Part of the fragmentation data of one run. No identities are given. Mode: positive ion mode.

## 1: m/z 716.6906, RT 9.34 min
601.5172: 1000
716.6920: 380
575.4987: 215
339.2976: 164
575.5178: 161
339.2849: 141
459.3528: 101
378.2708: 100
699.4741: 63
325.2822: 57
59.0608: 57
378.2827: 46
699.5293: 42
59.0685: 42
699.4236: 31
293.2854: 27

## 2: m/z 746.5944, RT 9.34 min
746.5934: 1000
605.5510: 275
184.0726: 123
425.4001: 29
729.6330: 18
631.5637: 14
287.2386: 10
728.6149: 8
361.2734: 7
744.2243: 6

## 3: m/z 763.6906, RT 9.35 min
576.5079: 1000
466.3968: 984
490.3976: 752
574.4931: 723
465.3937: 709
602.5240: 665
492.4128: 639
464.3820: 538
746.6417: 421
489.3947: 415
463.3765: 385
491.4095: 361
548.4725: 355
575.5060: 317
518.4299: 214
573.4888: 200
468.4178: 143
547.4767: 138
601.5169: 134
630.5512: 133
467.4101: 116
546.4599: 108

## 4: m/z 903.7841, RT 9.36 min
903.7753: 1000
845.6799: 269
885.7739: 31
604.5388: 21
603.5239: 21
601.5146: 18
184.0739: 18
59.0628: 17
606.5089: 16
602.5298: 16
604.4969: 14
718.6879: 13
844.6896: 12
590.5219: 11
621.5321: 11
886.7099: 9
617.5171: 8
718.6565: 8
605.5247: 7
632.5364: 7
844.6472: 7
339.2857: 6

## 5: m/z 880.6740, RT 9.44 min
607.4936: 1000
577.5173: 883
581.4777: 558
821.6050: 227
863.6841: 227
697.6120: 181
549.4865: 123
739.6570: 106
866.6749: 73
563.5047: 72
609.5220: 64
837.6239: 61
589.5294: 55
551.5103: 53
845.7741: 48
863.7447: 47
591.5343: 40
717.6749: 39
579.4649: 36
863.7791: 35
866.6452: 34
821.6527: 32

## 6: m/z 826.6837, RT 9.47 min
826.6913: 1000
599.5040: 111
808.6741: 95
529.4251: 85
809.6699: 46
597.4855: 39
505.4256: 26
646.6147: 25
628.5984: 25
531.4398: 24
766.5040: 20
808.7312: 17
559.4656: 17
625.5193: 17
390.3775: 16
527.4124: 16
601.5163: 15
685.6165: 14
587.5048: 14
585.4752: 13
339.2881: 12
573.4819: 11

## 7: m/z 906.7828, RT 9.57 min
906.7822: 1000
577.5153: 253
871.7712: 207
633.5060: 180
607.4921: 140
589.5154: 125
615.5319: 95
603.5334: 94
889.7681: 45
601.5188: 34
591.5278: 25
575.4967: 24
605.4738: 14
587.5024: 13
889.6931: 12
605.5527: 9
59.0634: 9
853.7433: 9
857.7201: 9
617.5573: 7
635.5240: 6
853.7795: 6

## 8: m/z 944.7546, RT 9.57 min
886.7252: 1000
909.7901: 257
184.0717: 62
627.5315: 61
603.5344: 28
599.4990: 27
601.5159: 26
927.7959: 26

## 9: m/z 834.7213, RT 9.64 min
577.5172: 1000
575.5013: 923
603.5354: 617
88.1128: 78
817.7012: 70
549.4871: 64
561.4502: 51
184.0740: 39
535.4318: 31
523.4821: 31
605.5292: 23
533.4219: 21

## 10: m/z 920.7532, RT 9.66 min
920.7613: 1000
603.5337: 789
885.7891: 292
903.7982: 144
575.5006: 87
605.5471: 80
601.5185: 76
621.5366: 49
491.3718: 42
775.6677: 37
619.5297: 35
577.5174: 26
467.3700: 25
735.6363: 21
629.5562: 20
507.3753: 20
573.4865: 20
465.3597: 19
493.3896: 19
861.6324: 19
757.6349: 17

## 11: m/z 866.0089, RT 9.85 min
606.5419: 1000
605.5417: 891
592.5008: 514
604.5362: 465
848.7407: 441
88.1128: 298
577.5023: 295
566.4784: 263
578.5293: 227
806.5817: 193
591.4810: 193
552.5142: 173
565.4585: 169
576.5102: 163
578.5034: 161
593.5228: 124
521.4678: 117
848.7019: 116
575.4967: 109
551.5034: 107
550.5056: 106
797.6585: 104

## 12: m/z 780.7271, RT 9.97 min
507.4418: 1000
535.4705: 869
521.4561: 755
509.4527: 694
481.4229: 594
563.5007: 517
577.5159: 431
495.4407: 309
549.4881: 252
493.4251: 160
591.5342: 150
537.4850: 140
523.4722: 124
763.6910: 44
479.4127: 43
389.3037: 41
605.5520: 35
763.6650: 32
392.2997: 29
265.2491: 25
551.4957: 22
778.2018: 20

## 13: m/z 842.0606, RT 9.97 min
184.0730: 1000
577.5159: 488
575.5079: 419
571.4512: 291
601.5214: 237
543.4451: 225
313.2726: 162
575.4856: 155
827.7230: 146
573.4828: 146
547.4675: 143
523.4689: 139
597.4871: 124
573.5137: 122
569.4548: 121
825.7272: 117
545.4724: 107
825.6805: 88
656.5611: 78
545.4447: 71
541.4274: 71
521.4634: 70

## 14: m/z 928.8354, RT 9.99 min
102.1279: 1000
184.0724: 74
911.7021: 52
74.0970: 46
911.7382: 37
185.0793: 32
870.6832: 32
647.4907: 30
646.6093: 29
926.7594: 28
646.5134: 24

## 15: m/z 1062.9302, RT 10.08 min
1062.9329: 1000
1044.9171: 655
618.6172: 129
264.2685: 52
600.6080: 31
644.6335: 23
616.6152: 21
427.3117: 16
636.6171: 15
630.6340: 15
636.6443: 14

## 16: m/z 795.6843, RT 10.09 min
522.4597: 1000
550.4912: 913
524.4747: 651
521.4564: 625
578.5224: 493
549.4883: 470
496.4450: 425
523.4719: 371
495.4411: 281
577.5192: 188
552.5067: 111
551.5012: 53
778.6989: 50
793.1789: 36
606.5498: 27
494.4276: 26

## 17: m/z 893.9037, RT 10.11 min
88.1121: 1000
549.4854: 507
623.5006: 264
89.1149: 249
578.5201: 239
858.7208: 220
620.5248: 206
876.7636: 198
621.4897: 187
825.7089: 154
890.8117: 149
828.6794: 144
825.6805: 111
834.6060: 105
876.7206: 101
606.5461: 95
879.7338: 94
876.8138: 94
116.1418: 91
596.4761: 89
877.7397: 81
311.2312: 80

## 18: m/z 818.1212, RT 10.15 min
184.0747: 1000
575.5065: 335
547.4690: 287
573.4878: 241
185.0770: 228
633.5788: 169
545.4651: 143
124.9998: 106
545.4376: 104
633.5592: 84
521.4474: 76
521.4656: 76
520.4600: 51
800.8035: 47
186.0779: 38
815.0701: 32

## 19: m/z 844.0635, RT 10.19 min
184.0736: 1000
577.5189: 245
573.4977: 196
547.4716: 177
573.4662: 152
599.5078: 126
659.6014: 106
601.5190: 101
659.5724: 71
575.5113: 64
549.5133: 58
599.4846: 54
571.4861: 53
549.4858: 52
545.4594: 39
841.9870: 32
827.7260: 32
185.0665: 30
689.6454: 29
547.5006: 25

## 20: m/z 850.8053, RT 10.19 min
577.5059: 1000
576.4979: 877
578.5128: 769
551.4919: 609
552.4956: 575
579.5134: 520
575.4958: 500
550.4868: 491
553.4980: 360
833.7422: 225
604.5291: 223
549.4826: 215
605.5303: 181
574.4854: 172
603.5216: 121
548.4754: 109
602.5249: 33
264.2398: 32
580.5249: 32
554.5153: 32
547.4689: 30
848.0740: 30

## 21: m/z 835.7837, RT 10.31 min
562.4907: 1000
576.5037: 718
538.4912: 540
561.4876: 472
578.5208: 446
564.5025: 389
575.5023: 336
537.4858: 269
536.4765: 226
550.4905: 198
563.4999: 166
577.5182: 165
590.5239: 162
535.4720: 153
549.4896: 121
548.4780: 99
589.5192: 65
552.5115: 55
551.5065: 51
833.0962: 38
818.7331: 36
313.2737: 36

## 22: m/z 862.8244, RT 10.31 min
565.5102: 1000
564.5075: 966
589.5110: 961
563.4971: 924
577.5107: 854
576.5070: 751
588.5081: 733
562.4924: 610
603.5269: 553
602.5222: 441
575.4999: 424
845.7514: 404
591.5256: 377
590.5219: 303
561.4887: 206
574.4902: 193
587.5042: 188
601.5169: 104
579.5263: 103
578.5242: 83
827.7375: 76
605.5412: 72

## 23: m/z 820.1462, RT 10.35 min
547.4736: 1000
575.4929: 988
575.5145: 713
549.4670: 596
523.4509: 496
184.0776: 471
802.7949: 369
521.4604: 297
549.4977: 153

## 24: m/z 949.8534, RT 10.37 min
604.5363: 1000
603.5311: 584
650.5168: 346
932.7739: 267
649.5173: 142
652.5375: 115
648.5034: 100
602.5224: 60
311.2343: 55
628.5427: 50
651.5307: 45
601.5159: 42
339.2907: 39
627.5287: 34
647.4997: 30
293.2262: 29
312.2368: 25

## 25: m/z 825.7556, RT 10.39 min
825.7623: 1000
551.4963: 282
552.4975: 247
553.5125: 126
550.4899: 98
554.5176: 80
579.5261: 74
526.4892: 56
580.5248: 55
550.5137: 55
525.4870: 50
524.4796: 45
578.5128: 31
549.4756: 18
580.5693: 16
525.4639: 14
579.5588: 13
578.5494: 13
580.5468: 13
552.5368: 11
550.7462: 8

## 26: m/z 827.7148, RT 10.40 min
827.7117: 1000
184.0757: 40
549.4789: 11
647.6675: 8

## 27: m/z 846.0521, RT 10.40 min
184.0722: 1000
573.4687: 424
547.4667: 197
548.4846: 161
185.0793: 151
574.5045: 110
575.4963: 101
661.5956: 59
575.5264: 55
549.4891: 54
661.6374: 39
601.5388: 38

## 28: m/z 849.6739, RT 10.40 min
576.5054: 1000
575.5021: 755
552.5054: 570
551.5024: 387
550.4906: 382
578.5206: 371
549.4873: 239
577.5185: 207
604.5378: 101
832.7439: 65
603.5324: 43
263.2370: 37
847.0537: 33
548.4753: 27
313.2741: 26
239.2366: 25
264.2405: 21

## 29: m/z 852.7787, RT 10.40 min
852.7854: 1000
578.5112: 269
579.5217: 179
577.5104: 178
553.5098: 85
552.5005: 85
554.5133: 81
576.5092: 73
555.5168: 36
580.5280: 35
550.4885: 25
551.4868: 25
575.4996: 24
581.5300: 22
835.7580: 16
607.5477: 14
606.5312: 12
604.5396: 10
551.5284: 9
551.5063: 8
549.4764: 8
581.5449: 6

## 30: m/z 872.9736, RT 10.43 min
184.0726: 1000
575.5002: 971
599.5029: 590
573.4892: 480
601.5170: 459
855.7479: 336
577.5170: 154
551.5024: 82
687.6198: 63

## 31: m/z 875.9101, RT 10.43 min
602.5217: 1000
576.5057: 973
578.5204: 860
575.5022: 759
601.5178: 732
577.5170: 677
858.7628: 556
604.5361: 413
603.5367: 225
574.4923: 103
263.2377: 103
840.7535: 102
872.9988: 87
573.4895: 55
313.2740: 53
265.2531: 50
264.2410: 49
339.2898: 44
239.2373: 32
245.2263: 30
314.2774: 30
340.2929: 29

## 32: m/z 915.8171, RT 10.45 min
915.8134: 1000
611.8782: 191
612.8829: 167
59.0626: 67
613.8905: 60
610.8726: 50
616.5385: 16
601.5176: 16
618.5568: 12
602.5169: 10
603.5319: 9
912.8804: 8
617.5472: 6
900.8077: 6
898.7852: 5
614.8961: 5
615.5283: 5

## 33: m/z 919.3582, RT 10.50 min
919.3575: 1000
614.8938: 599
613.8899: 325
615.8972: 36
612.8902: 22
88.1123: 21

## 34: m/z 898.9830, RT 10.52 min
601.5183: 1000
599.5034: 809
881.7603: 459
577.5187: 257
603.5333: 147
625.5151: 126
551.5003: 52
863.7464: 41
575.5022: 35
339.2886: 27
895.9135: 25
263.2369: 25
184.0729: 23
597.4872: 22
627.5335: 20

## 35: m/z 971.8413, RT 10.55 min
88.1128: 1000
89.1162: 119
898.7986: 101
602.5229: 75
616.5364: 60
846.5196: 46
954.6943: 42
883.7866: 42

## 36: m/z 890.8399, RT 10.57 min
591.5275: 1000
590.5225: 729
603.5255: 649
592.5364: 483
593.5385: 482
602.5211: 409
589.5172: 290
605.5388: 284
604.5357: 214
873.7855: 203
617.5406: 145
577.5090: 103
616.5341: 102
601.5198: 101
576.5056: 96
588.5084: 63
575.4974: 54
619.5592: 37
615.5355: 32
887.9655: 31
578.5222: 27
618.5463: 24

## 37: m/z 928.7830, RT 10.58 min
629.5488: 1000
603.5330: 415
911.8015: 391
601.5181: 298
631.5636: 267
605.5425: 163
628.5380: 150
606.5550: 143
627.5269: 141
607.5530: 136
604.5360: 120
655.5580: 62
578.5264: 58
855.7433: 56
626.5270: 51
654.5522: 50
579.5261: 49
893.7869: 39
339.2865: 28
184.0736: 27
630.5536: 26
602.5214: 23

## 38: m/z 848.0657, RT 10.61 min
575.5070: 1000
574.4870: 749
550.5020: 498
576.4966: 483
549.4740: 436
551.5016: 362
577.5237: 357
573.5059: 280
602.5131: 221
549.4993: 201
662.6154: 104
760.5694: 99
548.4890: 95
547.4835: 95
184.0686: 92
548.4796: 84
760.5978: 74
573.4758: 65
552.5009: 63
789.6096: 51
662.5902: 46
662.6326: 46

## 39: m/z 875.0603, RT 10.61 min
575.5031: 1000
601.5173: 830
577.5175: 720
603.5333: 201
857.7562: 136
689.6435: 49
184.0721: 38
263.2356: 25
839.7426: 20

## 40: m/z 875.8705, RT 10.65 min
576.5054: 1000
602.5206: 839
578.5225: 705
577.5179: 642
575.5026: 580
601.5187: 383
603.5349: 342
604.5353: 255
858.7634: 190
690.6487: 172
579.5338: 69
263.2340: 24
184.0713: 24
859.7664: 20

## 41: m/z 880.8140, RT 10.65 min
880.8148: 1000
580.5286: 249
579.5240: 213
606.5443: 169
581.5316: 164
578.5174: 122
605.5413: 121
607.5452: 120
604.5378: 41
577.5128: 41
582.5413: 29
583.5491: 18
863.7838: 18
576.5063: 14
608.5640: 6
603.5325: 6

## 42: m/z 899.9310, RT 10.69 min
602.5231: 1000
600.5053: 729
601.5156: 626
882.7625: 508
599.5045: 340
603.5354: 113
604.5383: 109
578.5211: 70
184.0727: 66
864.7536: 49
626.5244: 45
577.5178: 42
576.5082: 27

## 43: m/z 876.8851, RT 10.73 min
577.5160: 1000
603.5314: 814
575.5013: 356
579.5296: 268
859.7741: 125
605.5450: 116
265.2518: 53
874.0011: 41
576.5052: 31
339.2886: 26
313.2731: 23
578.5245: 23
239.2358: 22
602.5206: 22

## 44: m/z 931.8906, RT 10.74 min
632.5661: 1000
631.5606: 693
604.5356: 555
914.8154: 383
603.5303: 378
630.5505: 329
606.5462: 201
629.5431: 191
633.5726: 190
605.5418: 184
634.5764: 162
602.5204: 107
607.5550: 96
608.5582: 64
59.0629: 60
628.5366: 58
896.8033: 48
601.5128: 46
928.8715: 32
658.5785: 24
873.7116: 22
657.5768: 20

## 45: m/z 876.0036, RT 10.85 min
576.5061: 1000
602.5235: 803
578.5198: 676
575.5027: 514
577.5187: 415
601.5197: 328
604.5347: 233
858.7631: 173
603.5328: 150
690.6489: 127
840.7578: 32
184.0726: 27
263.2354: 21

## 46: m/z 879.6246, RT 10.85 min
606.5535: 1000
578.5218: 977
580.5364: 860
577.5187: 804
605.5497: 743
579.5331: 671
862.7914: 54
877.0113: 41
265.2515: 27
552.5055: 23
608.5649: 23

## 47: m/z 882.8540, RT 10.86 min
580.5317: 1000
581.5369: 999
608.5574: 895
579.5222: 835
582.5408: 729
607.5513: 674
609.5594: 582
583.5509: 369
578.5204: 326
606.5530: 262
577.5200: 89
605.5552: 69
865.8051: 47
879.8093: 38

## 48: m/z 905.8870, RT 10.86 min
606.5508: 1000
605.5472: 881
604.5362: 827
603.5322: 684
607.5732: 308
632.5690: 247
888.8092: 247
578.5219: 221
608.5621: 212
577.5190: 124
631.5656: 113
902.9482: 84
608.1709: 73
265.2522: 66
339.2903: 33
266.2561: 32
576.5068: 32
341.3050: 28
870.8010: 22
267.2679: 21
607.9750: 21

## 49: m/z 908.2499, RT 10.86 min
606.5491: 1000
607.5565: 994
608.5602: 857
605.5422: 764
604.5385: 344
603.5335: 87
609.5684: 70
890.8151: 68
579.5227: 51
634.5715: 49
633.5723: 49
580.5244: 40
578.5186: 38
610.5744: 30
632.5688: 24

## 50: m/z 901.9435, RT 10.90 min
602.5219: 1000
601.5177: 553
604.5367: 517
603.5334: 319
884.7774: 223
184.0725: 53
600.5057: 44
866.7676: 28

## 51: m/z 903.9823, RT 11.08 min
604.5379: 1000
603.5345: 593
602.5217: 140
606.5516: 122
886.7936: 103
605.5500: 72
601.5203: 67
630.5591: 21

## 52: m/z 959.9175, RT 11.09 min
660.5991: 1000
659.5963: 551
604.5364: 518
632.5690: 382
603.5350: 328
662.6153: 311
942.8564: 236
631.5645: 214
686.6141: 164
602.5228: 157
658.5837: 147
661.6108: 145
576.5052: 123
601.5165: 100
630.5530: 87
575.5020: 84
685.6111: 71
657.5794: 70
634.5826: 59
688.6317: 47
578.5178: 46
629.5498: 44

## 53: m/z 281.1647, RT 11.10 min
151.0279: 1000
150.0257: 637
149.0225: 533
281.1646: 210
207.0900: 155
206.0886: 64
123.0343: 43
122.0317: 34
121.0283: 23
205.0857: 22

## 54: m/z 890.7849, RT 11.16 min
591.5657: 1000
617.5822: 372
603.5331: 261
873.8228: 175
589.5505: 142
605.5461: 120
577.5162: 111
619.6014: 111
563.5383: 79
575.5009: 62
593.5805: 61
604.5364: 46
591.4984: 38
590.5235: 32
645.6189: 32
549.4878: 26
576.5023: 22

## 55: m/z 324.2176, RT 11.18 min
324.2183: 1000
149.0226: 519
205.0810: 381
279.1544: 283
279.1697: 263
289.1684: 117
289.2599: 109
306.2440: 48
233.1820: 42
88.1168: 26
113.0594: 20

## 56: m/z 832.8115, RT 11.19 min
832.8135: 1000
535.5448: 571
559.5425: 390
561.5600: 89
533.5317: 80
647.6061: 14
535.4789: 12

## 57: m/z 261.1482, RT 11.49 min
98.9742: 1000
226.1141: 962
226.1481: 641
142.0333: 610
201.0127: 604
244.1145: 533
244.1785: 533
242.9758: 532
170.9627: 335
159.9836: 324
140.9940: 304
114.0587: 273
242.9516: 266
98.9795: 254
201.0188: 242
128.9595: 97

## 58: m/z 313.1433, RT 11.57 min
149.0226: 1000
91.0558: 731
313.1436: 358
205.0884: 280
269.0336: 98
105.0327: 57
65.0416: 37
226.9838: 36
296.1998: 33
239.0618: 30
88.1149: 27
121.0260: 27
81.0702: 22

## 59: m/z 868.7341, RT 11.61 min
683.5975: 1000
184.0741: 844
809.5931: 740
597.4877: 689
810.6027: 676
580.5359: 537
207.9975: 477
581.5357: 453
573.4758: 412
783.5613: 406
685.6006: 391
661.6092: 376
573.5011: 313
571.4849: 282
571.4650: 277
579.5336: 247
851.7108: 236
547.4620: 233
783.5932: 229
623.4966: 223

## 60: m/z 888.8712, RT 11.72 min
589.5903: 1000
589.5187: 499
603.5331: 244
601.5168: 219
591.5336: 195
591.6080: 175
617.6254: 151
703.6616: 75
871.7745: 68
575.5025: 63
587.5730: 44
871.8505: 44
615.6141: 39
615.5265: 36
533.5266: 35
617.5488: 32
561.5589: 30
184.0727: 30

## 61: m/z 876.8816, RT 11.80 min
577.5175: 1000
603.5336: 679
575.5013: 97
579.5279: 86
576.5056: 76
859.7643: 65
602.5196: 55
578.5197: 46
605.5421: 45

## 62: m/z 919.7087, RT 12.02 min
919.7168: 1000
832.5913: 35
837.6866: 29
614.8964: 15
856.4985: 10
613.8920: 10
59.0619: 10
604.5397: 9
834.6796: 9
620.5594: 8
619.5587: 7
778.5975: 7
859.5501: 6

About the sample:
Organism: Mus musculus
Treatment: high-fat diet plus streptozotocin
Strain: C57BL/6
Material: sciatic nerve
Time: 24 weeks of age
Project: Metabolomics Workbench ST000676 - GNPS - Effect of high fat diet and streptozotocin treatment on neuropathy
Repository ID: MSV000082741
